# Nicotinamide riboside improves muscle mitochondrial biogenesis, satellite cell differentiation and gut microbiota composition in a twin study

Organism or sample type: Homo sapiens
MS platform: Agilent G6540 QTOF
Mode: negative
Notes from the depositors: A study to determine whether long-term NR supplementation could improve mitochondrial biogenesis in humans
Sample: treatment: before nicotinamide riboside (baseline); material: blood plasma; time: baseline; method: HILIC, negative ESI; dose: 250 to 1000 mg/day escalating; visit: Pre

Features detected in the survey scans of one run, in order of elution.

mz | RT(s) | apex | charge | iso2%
637.004 | 267 | 9.4e2 | - | -
569.002 | 267 | 9.2e2 | - | -
456.994 | 267 | 8.3e2 | - | -
537.001 | 268 | 9.8e2 | - | -
470.992 | 268 | 9.4e2 | - | -
640.996 | 268 | 8.7e2 | - | -
454.994 | 268 | 8.4e2 | - | -
697.006 | 268 | 8.1e2 | - | -
418.996 | 268 | 1.3e3 | - | -
490.995 | 268 | 1.2e3 | - | -
466.998 | 268 | 1.1e3 | - | -
336.994 | 268 | 1.1e3 | - | -
651.001 | 268 | 9.1e2 | - | -
538.998 | 268 | 8.2e2 | - | -
426.992 | 268 | 8.1e2 | - | -
590.994 | 268 | 8.1e2 | - | -
624.996 | 268 | 7.9e2 | - | -
452.997 | 269 | 1.1e3 | - | -
611.003 | 269 | 1.0e3 | - | -
338.994 | 269 | 9.7e2 | - | -
556.997 | 269 | 9.2e2 | - | -
674.995 | 269 | 9.0e2 | - | -
676.998 | 269 | 8.3e2 | - | -
413.000 | 269 | 8.2e2 | - | -
472.997 | 269 | 1.1e3 | - | -
400.996 | 269 | 9.7e2 | - | -
525.001 | 269 | 9.5e2 | - | -
226.995 | 270 | 1.2e3 | - | -
376.992 | 270 | 1.0e3 | - | -
356.992 | 270 | 1.0e3 | - | -
382.997 | 270 | 9.5e2 | - | -
741.002 | 270 | 8.7e2 | - | -
443.000 | 270 | 8.6e2 | - | -
455.004 | 270 | 8.4e2 | - | -
543.003 | 270 | 8.3e2 | - | -
544.990 | 270 | 8.3e2 | - | -
259.003 | 271 | 9.3e2 | - | -
291.008 | 271 | 9.0e2 | - | -
524.993 | 271 | 8.4e2 | - | -
617.000 | 271 | 8.2e2 | - | -
821.006 | 271 | 8.1e2 | - | -
230.989 | 271 | 1.1e3 | - | -
334.996 | 271 | 1.1e3 | - | -
422.999 | 271 | 9.7e2 | - | -
228.992 | 271 | 8.9e2 | - | -
521.005 | 271 | 8.1e2 | - | -
378.998 | 271 | 7.9e2 | - | -
218.989 | 272 | 1.2e3 | - | -
492.999 | 272 | 1.0e3 | - | -
811.008 | 272 | 9.3e2 | - | -
344.986 | 272 | 9.2e2 | - | -
727.004 | 272 | 9.1e2 | - | -
506.994 | 272 | 8.4e2 | - | -
489.002 | 272 | 8.2e2 | - | -
516.995 | 272 | 8.0e2 | - | -
458.993 | 272 | 1.1e3 | - | -
250.995 | 272 | 9.4e2 | - | -
312.992 | 272 | 9.4e2 | - | -
622.997 | 272 | 9.1e2 | - | -
519.001 | 272 | 8.9e2 | - | -
542.989 | 272 | 8.8e2 | - | -
292.985 | 272 | 8.7e2 | - | -
540.991 | 272 | 8.4e2 | - | -
641.005 | 273 | 8.3e2 | - | -
249.964 | 275 | 9.9e2 | 1 | -
1098.804 | 275 | 9.5e2 | - | -
1336.759 | 279 | 1.1e3 | - | -
962.829 | 280 | 9.2e2 | - | -
1404.745 | 280 | 8.4e2 | - | -
1540.719 | 280 | 7.9e2 | - | -
758.867 | 281 | 1.2e3 | - | -
894.840 | 281 | 1.1e3 | - | -
1472.736 | 281 | 9.9e2 | - | -
450.999 | 281 | 9.9e2 | - | -
1166.792 | 281 | 8.6e2 | - | -
1030.817 | 282 | 1.0e3 | - | -
826.853 | 283 | 1.0e3 | - | -
344.986 | 284 | 9.9e2 | - | -
388.989 | 284 | 9.1e2 | - | -
408.993 | 284 | 8.3e2 | - | -
374.993 | 285 | 7.9e2 | - | -
540.992 | 285 | 9.0e2 | - | -
444.982 | 285 | 8.7e2 | - | -
386.988 | 285 | 8.6e2 | - | -
468.999 | 286 | 8.3e2 | - | -
296.998 | 286 | 8.0e2 | - | -
630.997 | 286 | 8.0e2 | - | -
268.986 | 287 | 1.1e3 | - | -
376.988 | 287 | 9.8e2 | - | -
244.989 | 287 | 1.0e3 | - | -
434.992 | 287 | 9.3e2 | - | -
534.996 | 287 | 8.8e2 | - | -
458.988 | 288 | 1.2e3 | - | -
294.986 | 288 | 9.4e2 | - | -
498.998 | 288 | 9.2e2 | - | -
250.993 | 288 | 8.9e2 | - | -
548.995 | 288 | 7.9e2 | - | -
324.993 | 288 | 9.6e2 | - | -
508.991 | 288 | 9.0e2 | - | -
484.996 | 288 | 8.1e2 | - | -
